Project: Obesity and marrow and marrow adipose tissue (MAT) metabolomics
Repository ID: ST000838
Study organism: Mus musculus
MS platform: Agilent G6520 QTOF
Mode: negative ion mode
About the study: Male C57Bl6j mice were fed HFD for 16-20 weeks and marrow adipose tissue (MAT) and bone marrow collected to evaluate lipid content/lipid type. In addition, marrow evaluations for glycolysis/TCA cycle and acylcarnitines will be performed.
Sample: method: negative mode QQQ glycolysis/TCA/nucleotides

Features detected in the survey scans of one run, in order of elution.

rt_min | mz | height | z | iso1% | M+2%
27.48 | 193.058 | 8.8e2 | - | - | -
27.48 | 518.288 | 8.6e2 | - | - | -
27.48 | 583.333 | 7.9e2 | - | - | -
27.49 | 261.060 | 1.5e3 | - | - | -
27.49 | 419.219 | 1.4e3 | - | - | -
27.49 | 403.189 | 9.3e2 | - | - | -
27.49 | 624.328 | 8.2e2 | - | - | -
27.49 | 511.287 | 8.1e2 | - | - | -
27.49 | 558.321 | 7.4e2 | - | - | -
27.51 | 219.848 | 1.1e3 | - | - | -
27.51 | 579.328 | 1.1e3 | - | - | -
27.51 | 763.347 | 7.6e2 | - | - | -
27.51 | 391.122 | 7.5e2 | - | - | -
27.51 | 332.136 | 7.4e2 | - | - | -
27.53 | 672.339 | 8.8e2 | - | - | -
27.53 | 728.371 | 7.8e2 | - | - | -
27.54 | 352.861 | 9.6e2 | - | - | -
27.54 | 289.097 | 8.8e2 | - | - | -
27.56 | 177.046 | 1.2e3 | - | - | -
27.56 | 458.224 | 9.6e2 | - | - | -
27.58 | 516.286 | 1.2e3 | - | - | -
27.58 | 546.318 | 1.1e3 | - | - | -
27.58 | 755.381 | 9.1e2 | - | - | -
27.58 | 318.072 | 7.7e2 | - | - | -
27.59 | 297.826 | 1.3e3 | - | - | -
27.59 | 638.338 | 7.5e2 | - | - | -
27.61 | 579.334 | 1.0e3 | - | - | -
27.61 | 329.928 | 8.7e2 | - | - | -
27.61 | 367.891 | 8.6e2 | - | - | -
27.61 | 136.891 | 7.5e2 | - | - | -
27.64 | 499.282 | 1.4e3 | - | - | -
27.64 | 474.263 | 1.1e3 | - | - | -
27.64 | 475.288 | 1.1e3 | - | - | -
27.64 | 291.102 | 1.0e3 | - | - | -
27.64 | 285.105 | 9.9e2 | - | - | -
27.64 | 297.035 | 7.4e2 | - | - | -
27.66 | 729.363 | 9.7e2 | - | - | -
27.66 | 331.928 | 9.0e2 | - | - | -
27.66 | 423.093 | 7.7e2 | - | - | -
27.66 | 334.145 | 7.5e2 | - | - | -
27.68 | 448.270 | 7.6e2 | - | - | -
27.68 | 196.906 | 7.6e2 | - | - | -
27.69 | 447.273 | 1.4e3 | - | - | -
27.69 | 699.366 | 1.3e3 | 1 | 39 | -
27.69 | 356.998 | 9.6e2 | - | - | -
27.69 | 415.181 | 9.5e2 | - | - | -
27.69 | 401.203 | 9.3e2 | - | - | -
27.69 | 422.117 | 8.8e2 | - | - | -
27.69 | 348.889 | 7.8e2 | - | - | -
27.71 | 233.062 | 1.1e3 | - | - | -
27.71 | 445.253 | 1.1e3 | - | - | -
27.71 | 544.310 | 8.8e2 | - | - | -
27.71 | 221.845 | 7.7e2 | - | - | -
27.71 | 528.282 | 7.7e2 | - | - | -
27.73 | 177.043 | 1.1e3 | - | - | -
27.73 | 380.908 | 8.4e2 | - | - | -
27.73 | 404.998 | 7.6e2 | - | - | -
27.73 | 546.309 | 7.6e2 | - | - | -
27.74 | 248.048 | 1.6e3 | - | - | -
27.74 | 488.973 | 7.5e2 | - | - | -
27.76 | 431.183 | 1.1e3 | - | - | -
27.76 | 458.229 | 1.1e3 | - | - | -
27.76 | 348.884 | 9.3e2 | - | - | -
27.76 | 367.067 | 9.3e2 | - | - | -
27.76 | 360.147 | 8.8e2 | - | - | -
27.76 | 395.871 | 8.6e2 | - | - | -
27.78 | 284.270 | 1.3e3 | - | - | -
27.78 | 519.286 | 9.0e2 | - | - | -
27.79 | 664.340 | 9.3e2 | - | - | -
27.81 | 365.892 | 1.4e3 | - | - | -
27.81 | 360.145 | 8.9e2 | - | - | -
27.81 | 518.285 | 8.6e2 | - | - | -
27.83 | 446.244 | 1.5e3 | - | - | -
27.83 | 389.124 | 1.5e3 | - | - | -
27.83 | 532.309 | 1.1e3 | - | - | -
27.83 | 591.329 | 1.0e3 | - | - | -
27.83 | 753.385 | 9.0e2 | - | - | -
27.84 | 471.264 | 1.3e3 | - | - | -
27.84 | 177.042 | 1.2e3 | - | - | -
27.84 | 460.237 | 1.1e3 | - | - | -
27.84 | 235.926 | 9.1e2 | - | - | -
27.84 | 681.350 | 8.1e2 | - | - | -
27.86 | 502.271 | 1.4e3 | - | - | -
27.86 | 475.296 | 1.1e3 | - | - | -
27.88 | 419.219 | 1.2e3 | - | - | -
27.88 | 291.106 | 8.5e2 | - | - | -
27.88 | 191.023 | 7.7e2 | - | - | -
27.89 | 253.015 | 1.3e3 | - | - | -
27.89 | 514.293 | 1.1e3 | - | - | -
27.89 | 477.279 | 1.0e3 | - | - | -
27.89 | 500.274 | 9.5e2 | - | - | -
27.93 | 276.938 | 1.6e3 | - | - | -
27.94 | 304.066 | 1.3e3 | - | - | -
27.94 | 275.109 | 1.1e3 | - | - | -
27.99 | 270.907 | 1.3e3 | - | - | -
27.99 | 394.978 | 1.2e3 | - | - | -
27.99 | 491.271 | 1.1e3 | - | - | -
27.99 | 309.108 | 8.6e2 | - | - | -
27.99 | 665.346 | 7.7e2 | - | - | -
28.01 | 419.213 | 1.1e3 | - | - | -
28.01 | 546.314 | 1.0e3 | - | - | -
28.01 | 435.282 | 9.5e2 | - | - | -
28.01 | 755.382 | 8.3e2 | - | - | -
28.01 | 518.289 | 8.0e2 | - | - | -
28.03 | 281.251 | 1.0e3 | - | - | -
28.03 | 431.190 | 7.9e2 | - | - | -
28.04 | 446.246 | 1.5e3 | - | - | -
28.04 | 177.044 | 1.0e3 | - | - | -
28.04 | 291.101 | 8.8e2 | - | - | -
28.04 | 511.281 | 7.7e2 | - | - | -
28.06 | 681.350 | 1.0e3 | 1 | 58 | -
28.06 | 275.112 | 8.8e2 | - | - | -
28.08 | 198.957 | 1.5e3 | - | - | -
28.08 | 259.820 | 7.8e2 | - | - | -
28.09 | 460.243 | 1.0e3 | - | - | -
28.09 | 358.159 | 8.4e2 | - | - | -
28.09 | 250.047 | 8.4e2 | - | - | -
28.09 | 241.219 | 8.0e2 | - | - | -
28.11 | 422.238 | 1.1e3 | - | - | -
28.11 | 765.350 | 8.0e2 | - | - | -
28.14 | 317.098 | 1.3e3 | - | - | -
28.14 | 544.305 | 9.8e2 | - | - | -
28.14 | 291.105 | 9.1e2 | - | - | -
28.17 | 490.281 | 1.5e3 | - | - | -
28.19 | 459.313 | 1.0e3 | - | - | -
28.19 | 485.275 | 8.9e2 | - | - | -
28.21 | 446.242 | 1.5e3 | - | - | -
28.21 | 346.098 | 1.1e3 | - | - | -
28.21 | 544.298 | 9.2e2 | - | - | -
28.21 | 289.103 | 8.5e2 | - | - | -
28.21 | 263.059 | 8.5e2 | - | - | -
28.22 | 276.935 | 1.5e3 | - | - | -
28.22 | 516.287 | 1.1e3 | - | - | -
28.22 | 474.253 | 1.1e3 | - | - | -
28.24 | 445.239 | 1.2e3 | - | - | -
28.24 | 330.091 | 8.3e2 | - | - | -
28.26 | 665.336 | 1.1e3 | - | - | -
28.26 | 328.964 | 8.2e2 | - | - | -
28.27 | 272.888 | 1.1e3 | - | - | -
28.27 | 622.325 | 9.5e2 | - | - | -
28.27 | 333.107 | 8.1e2 | - | - | -
28.27 | 477.273 | 8.1e2 | - | - | -
28.27 | 244.988 | 7.7e2 | - | - | -
28.29 | 664.339 | 9.9e2 | - | - | -
28.29 | 586.351 | 7.7e2 | - | - | -
28.31 | 208.074 | 1.2e3 | - | - | -
28.31 | 329.926 | 1.1e3 | - | - | -
28.31 | 528.284 | 8.7e2 | - | - | -
28.32 | 208.076 | 1.0e3 | - | - | -
28.32 | 753.381 | 9.3e2 | - | - | -
28.32 | 404.997 | 8.3e2 | - | - | -
28.34 | 699.359 | 1.0e3 | - | - | -
28.34 | 334.142 | 7.8e2 | - | - | -
28.36 | 447.270 | 1.2e3 | - | - | -
28.36 | 391.123 | 8.5e2 | - | - | -
28.36 | 367.886 | 7.8e2 | - | - | -
28.36 | 285.105 | 7.6e2 | - | - | -
28.37 | 276.053 | 1.5e3 | - | - | -
28.39 | 191.023 | 7.6e2 | - | - | -
28.41 | 331.923 | 1.1e3 | - | - | -
28.41 | 289.099 | 9.0e2 | - | - | -
28.41 | 475.282 | 8.9e2 | - | - | -
28.41 | 488.971 | 8.2e2 | - | - | -
28.41 | 416.142 | 7.9e2 | - | - | -
28.42 | 309.105 | 1.0e3 | - | - | -
28.42 | 423.099 | 8.0e2 | - | - | -
28.44 | 291.101 | 7.6e2 | - | - | -
28.46 | 673.355 | 1.2e3 | - | - | -
28.46 | 543.292 | 1.1e3 | - | - | -
28.46 | 431.187 | 8.8e2 | - | - | -
28.46 | 235.927 | 8.4e2 | - | - | -
28.47 | 390.132 | 1.4e3 | - | - | -
28.47 | 699.363 | 9.8e2 | - | - | -
28.47 | 343.111 | 9.1e2 | - | - | -
28.47 | 259.817 | 8.1e2 | - | - | -
28.47 | 586.346 | 7.7e2 | 1 | 59 | -
28.51 | 419.214 | 9.9e2 | - | - | -
28.51 | 519.285 | 7.8e2 | 1 | 52 | -
28.52 | 445.238 | 1.2e3 | - | - | -
28.52 | 275.108 | 1.0e3 | - | - | -
28.52 | 514.284 | 7.6e2 | - | - | -
28.54 | 504.292 | 1.4e3 | - | - | -
28.54 | 390.256 | 1.1e3 | - | - | -
28.54 | 367.068 | 9.7e2 | - | - | -
28.54 | 415.183 | 9.0e2 | - | - | -
28.54 | 249.978 | 8.7e2 | - | - | -
28.56 | 527.282 | 1.2e3 | 1 | 51 | -
28.56 | 317.096 | 1.2e3 | - | - | -
28.56 | 516.282 | 1.1e3 | - | - | -
28.56 | 297.826 | 1.1e3 | - | - | -
28.57 | 348.886 | 9.3e2 | - | - | -
28.57 | 194.987 | 8.7e2 | - | - | -
28.57 | 422.233 | 8.1e2 | - | - | -
28.57 | 579.340 | 8.0e2 | - | - | -
28.57 | 328.021 | 7.8e2 | - | - | -
28.59 | 156.947 | 1.1e3 | - | - | -
28.59 | 699.357 | 9.4e2 | - | - | -
28.59 | 293.178 | 9.3e2 | - | - | -
28.59 | 500.272 | 7.9e2 | - | - | -
28.61 | 329.930 | 8.7e2 | - | - | -
